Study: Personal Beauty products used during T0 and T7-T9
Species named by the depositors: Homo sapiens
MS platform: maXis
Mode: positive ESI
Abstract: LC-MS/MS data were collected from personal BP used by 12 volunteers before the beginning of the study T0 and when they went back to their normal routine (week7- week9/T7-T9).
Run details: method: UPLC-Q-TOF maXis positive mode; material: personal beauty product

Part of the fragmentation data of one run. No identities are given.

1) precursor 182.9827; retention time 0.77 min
mass/charge: 84.9611,89.9392,97.9704,98.0812,98.0950,107.9492,113.9641,118.9418,119.9608,124.0338,130.9823,131.9781,132.9655,141.9565,141.9826,143.9961,145.9229,147.9737,158.9783,159.9688,160.9646,160.9974,161.9675,163.9419,172.8176,172.8595,177.9797
rel_int: 19.6,11.6,49.2,10.9,10.9,9.0,32.2,20.3,19.6,9.6,15.4,24.4,10.3,42.8,16.1,15.4,18.0,18.3,14.8,100.0,16.4,17.4,16.1,17.4,15.1,3.9,20.6

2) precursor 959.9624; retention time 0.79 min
mass/charge: 301.2188,442.8269,493.8581,515.7293,522.8598,578.2862,768.7936,769.9296,800.5616,839.9758,844.7475,870.9601,944.9053,946.8985,957.9910,959.9630
rel_int: 16.0,15.6,21.3,13.3,19.6,2.7,16.4,12.4,15.6,20.4,11.6,18.7,12.4,14.7,12.9,100.0

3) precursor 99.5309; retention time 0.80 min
mass/charge: 99.0007,99.0430
rel_int: 46.9,100.0

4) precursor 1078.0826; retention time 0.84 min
mass/charge: 154.1008,155.0648,156.0442,157.0441,157.0828,157.1360,158.0865,158.1000,175.0882,185.0402,459.2628,598.9042,645.0797,700.9998,732.7640,802.8306,826.8398,827.9892,880.9335,883.7975,900.7631,922.7750,932.6386,944.0103,974.6273,995.9557,1073.9995
rel_int: 13.8,10.4,4.5,9.8,100.0,3.5,7.2,6.3,6.6,12.4,6.7,3.2,7.7,4.8,8.2,5.6,4.8,7.4,3.5,3.2,8.0,3.9,1.8,5.6,4.0,6.7,4.5

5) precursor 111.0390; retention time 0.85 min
mass/charge: 87.0061,88.0301,89.0121,90.0071,96.0112,99.0146
rel_int: 100.0,28.0,55.9,69.9,89.3,55.9

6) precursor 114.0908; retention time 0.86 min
mass/charge: 113.0583,114.0908
rel_int: 34.9,100.0

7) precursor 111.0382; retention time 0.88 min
mass/charge: 79.0145,87.0051,88.0208,96.0111,97.0287,99.0147
rel_int: 43.0,100.0,49.5,78.5,33.6,63.6

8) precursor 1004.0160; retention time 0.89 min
mass/charge: 88.0432,157.0814,193.1368,206.9574,460.8489,467.8530,502.5374,538.8403,571.9029,588.9673,593.8454,620.8633,810.9847,838.1047,856.8553,858.8583,906.6434,916.7457,944.0048,944.0992,945.0015,945.7675,946.0365
rel_int: 4.4,62.1,4.4,14.6,27.7,8.8,9.5,40.1,27.7,27.7,29.9,24.8,40.1,18.2,25.5,17.5,16.1,15.3,100.0,6.6,40.9,15.3,24.1

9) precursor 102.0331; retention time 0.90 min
mass/charge: 84.9574,85.0307,88.0219,97.0287
rel_int: 39.1,39.8,100.0,43.6

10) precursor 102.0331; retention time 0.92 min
mass/charge: 88.0188,97.0278
rel_int: 100.0,71.7

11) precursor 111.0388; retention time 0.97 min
mass/charge: 88.0207,96.0091,97.0286,99.0106,100.0121,108.0193,109.0175,109.1026
rel_int: 24.2,46.0,61.3,100.0,54.8,62.9,32.3,29.0

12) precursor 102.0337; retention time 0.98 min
mass/charge: 80.0961,84.9610,88.0235,97.0304
rel_int: 8.5,28.4,100.0,78.0

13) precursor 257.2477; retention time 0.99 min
mass/charge: 132.0752,179.1439,202.9756,203.1824,210.9892,214.9988,234.0682,236.1013,236.1318,237.9039,239.1512
rel_int: 18.8,73.9,69.6,65.2,100.0,89.9,62.3,92.7,69.6,73.9,94.2

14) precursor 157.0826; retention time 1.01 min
mass/charge: 109.1026,117.0456,125.0757,139.0415,139.1142,147.1114,157.0823
rel_int: 14.9,20.9,24.9,18.1,25.7,9.2,100.0

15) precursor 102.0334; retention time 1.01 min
mass/charge: 85.7912
rel_int: 100.0

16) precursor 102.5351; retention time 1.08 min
mass/charge: 80.0161,84.9830,88.0203,97.0247
rel_int: 48.5,35.1,100.0,52.2

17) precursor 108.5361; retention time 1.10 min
mass/charge: 86.0252,87.0034,97.5148,98.5107,98.5364
rel_int: 61.1,54.0,100.0,52.2,10.6

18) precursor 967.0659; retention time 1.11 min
mass/charge: 87.0553,190.9712,229.9078,265.9926,337.9434,341.9349,545.9420,565.9751,632.8679,655.9752,673.0398,675.9775,677.9534,693.7333,698.4800,700.8674,769.1791,770.5580,772.7228,781.3676,789.9747,905.5714,922.0133,922.9308,923.0111,923.0347,923.9699,924.0364,938.3408,964.2769
rel_int: 33.3,32.7,23.3,27.1,14.5,27.7,22.0,18.2,30.8,32.1,26.4,16.4,27.1,22.6,3.8,38.4,27.1,22.0,34.6,22.0,20.8,19.5,100.0,9.4,30.8,45.3,27.1,26.4,26.4,20.1

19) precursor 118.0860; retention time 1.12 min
mass/charge: 101.0225,118.0868
rel_int: 43.0,100.0

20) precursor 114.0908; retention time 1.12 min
mass/charge: 106.0919,114.0927
rel_int: 17.4,100.0

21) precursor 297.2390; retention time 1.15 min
mass/charge: 95.0821,113.8502,140.9963,164.9205,237.1317,239.2426,245.2357,247.0916,257.2404,261.2221,263.1535,274.8945,274.9868,275.1602,275.2638,295.2256,297.2382
rel_int: 44.2,60.2,33.6,38.9,24.8,55.8,34.5,25.7,14.2,49.6,53.1,40.7,9.7,77.0,35.4,38.9,100.0

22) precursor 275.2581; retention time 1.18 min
mass/charge: 89.0627,99.9942,107.0709,113.1344,127.0743,140.0631,142.9886,157.0489,169.1910,231.0094,250.9345,256.9026,257.2596
rel_int: 36.4,60.4,78.3,30.2,30.2,34.9,44.2,100.0,24.8,22.5,48.8,33.3,32.6

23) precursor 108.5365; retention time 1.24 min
mass/charge: 97.5109,98.5124
rel_int: 30.5,100.0

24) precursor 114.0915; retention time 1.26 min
mass/charge: 113.0561,114.0908
rel_int: 36.3,100.0

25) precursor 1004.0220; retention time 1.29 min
mass/charge: 376.7995,380.9166,615.0958,711.0674,770.9725,909.8665,921.9896,941.5474,943.9866,944.9769,945.1682,945.9850,958.2188,969.0677,996.8903
rel_int: 5.5,46.4,40.9,27.3,38.2,14.6,24.5,28.2,100.0,30.0,39.1,45.5,29.1,44.6,52.7

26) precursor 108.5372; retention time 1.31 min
mass/charge: 97.2109,98.5101,98.5271,100.3186
rel_int: 23.0,100.0,38.2,13.6

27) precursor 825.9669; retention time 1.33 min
mass/charge: 247.8894,251.9435,263.9057,266.8755,321.9230,347.9350,365.0042,368.9724,373.2271,469.9150,563.1417,576.9631,580.4638,581.9255,640.6894,693.9435,732.5756,735.2415,789.9889,825.9633
rel_int: 20.9,17.0,29.6,13.9,13.5,5.7,26.5,25.2,17.0,15.6,3.9,7.8,13.5,12.2,8.7,13.5,14.8,17.8,6.1,100.0

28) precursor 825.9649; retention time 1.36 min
mass/charge: 82.9464,263.9088,278.9405,317.8872,378.8166,402.1245,451.9134,467.9216,471.9158,544.9534,561.9249,567.1111,581.9282,609.6745,654.0880,693.9537,695.9346,717.6986,729.3450,738.2466,746.9958,767.4053,783.1251,790.0052,790.9778,825.9684
rel_int: 37.6,24.1,30.1,36.1,36.8,31.6,18.0,25.6,31.6,40.6,30.8,21.1,19.5,27.1,24.8,39.1,39.8,24.1,16.5,27.1,18.0,16.5,21.1,24.1,41.4,100.0

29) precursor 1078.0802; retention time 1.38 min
mass/charge: 88.9989,125.0299,133.8518,154.0909,156.1733,157.0465,157.0827,157.9122,158.0871,159.0692,610.7157,610.7550,657.2034,663.3998,703.8658,742.0543,789.1562,790.2624,833.0075,868.1523,881.3640,1035.9941,1068.9104
rel_int: 7.6,11.3,1.6,10.8,4.5,17.1,100.0,8.9,14.7,10.3,7.4,4.2,4.2,6.8,5.8,7.4,8.2,9.5,6.8,5.8,7.9,4.2,6.6

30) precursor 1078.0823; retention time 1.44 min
mass/charge: 157.0588,157.0848,158.0869,167.0720,488.8914,532.2427,552.5157,556.6027,605.8759,716.9899,768.9255,792.3868,801.3151,815.7180,824.2170,881.9948,913.2930,944.0128,944.9719,1021.5764,1033.3906,1047.2469
rel_int: 17.4,100.0,38.9,10.0,4.2,5.8,11.6,3.9,7.9,8.7,11.8,5.8,4.5,10.8,5.5,8.7,7.9,12.4,12.9,6.6,6.1,12.6

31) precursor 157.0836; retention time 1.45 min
mass/charge: 116.0798,120.9774,125.0009,125.0164,125.9696,129.0630,133.9805,138.0984,157.0864
rel_int: 29.1,40.2,24.0,13.4,32.4,41.3,21.2,3.4,100.0

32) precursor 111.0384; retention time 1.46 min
mass/charge: 79.0162,87.0044,88.0226,91.0245,96.0110,97.0266,99.0166
rel_int: 50.0,40.2,40.2,31.8,83.3,100.0,59.9

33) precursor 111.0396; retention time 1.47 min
mass/charge: 79.2798,88.5194,89.5060,90.0070,90.5287,98.5105,99.0125
rel_int: 46.6,48.9,38.2,45.0,41.2,100.0,11.4

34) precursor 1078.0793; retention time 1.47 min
mass/charge: 154.0959,157.0833,158.0520,158.0854,159.0631,159.0909,159.1686,268.8958,327.8530,329.8863,364.8253,464.5518,517.9980,554.8454,769.9514,778.6473,790.0049,797.2631,798.9929,818.0535,827.4965,834.3043,859.9008,943.3290,943.9947,945.9930,968.9126,979.6412,999.8987,1003.5606,1019.0303,1021.2018,1023.9990,1067.9415
rel_int: 13.7,100.0,10.3,24.0,13.1,11.7,11.7,1.2,7.5,9.9,9.1,9.5,11.1,6.1,7.1,11.7,9.7,6.1,8.5,12.1,6.1,5.1,10.1,7.3,5.9,8.1,12.9,3.6,9.5,9.3,6.5,5.9,4.2,7.1

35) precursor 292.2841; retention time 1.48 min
mass/charge: 107.0701,107.9656,123.1144,157.0454,157.0912,158.9630,158.9831,161.0620,162.0635,171.1333,179.0720,209.1279,212.1458,227.9227,246.9729,251.8581,260.9299,275.2549,276.3037
rel_int: 49.3,18.4,31.3,35.0,20.7,23.0,22.1,100.0,24.4,27.7,29.0,17.5,18.9,23.0,13.8,29.5,10.1,16.6,15.2

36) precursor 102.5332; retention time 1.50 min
mass/charge: 79.0162,81.8726,84.9573,88.0230,97.0306,97.9571
rel_int: 34.0,22.0,51.0,100.0,49.0,67.0

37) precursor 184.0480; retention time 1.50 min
mass/charge: 89.9466,95.0473,97.9700,97.9732,113.9627,114.9567,121.1000,123.1122,125.0609,130.9034,133.9783,141.9552,142.0962,143.9578,143.9935,149.9607,159.9675,160.9720,162.0053,164.2040,167.0669,180.0123
rel_int: 22.9,37.1,64.3,37.1,53.6,45.7,42.1,32.2,38.6,30.7,45.0,57.9,8.6,19.3,36.4,39.3,100.0,52.1,37.1,37.1,31.4,33.6

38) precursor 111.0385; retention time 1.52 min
mass/charge: 88.0245,89.0214,91.0284,96.0072,97.0267,99.0140,99.9485,100.0340,102.0322
rel_int: 71.2,88.8,78.8,78.8,96.2,87.5,66.3,100.0,62.5

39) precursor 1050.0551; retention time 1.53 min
mass/charge: 114.1050,125.0298,126.0277,129.0516,131.0536,132.1155,227.9228,518.7224,540.2347,604.9615,737.5986,789.9550,818.7249,880.0010,882.9994,923.0341,927.9268,935.3113,943.9767,1005.9630,1048.0326
rel_int: 31.2,25.2,22.0,100.0,6.9,72.5,18.3,5.0,2.8,18.8,18.8,25.2,7.3,12.8,18.8,14.7,9.6,13.8,18.3,18.3,28.0

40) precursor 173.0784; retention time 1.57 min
mass/charge: 92.9675,100.0419,143.9983,173.0796
rel_int: 70.6,46.4,43.8,100.0
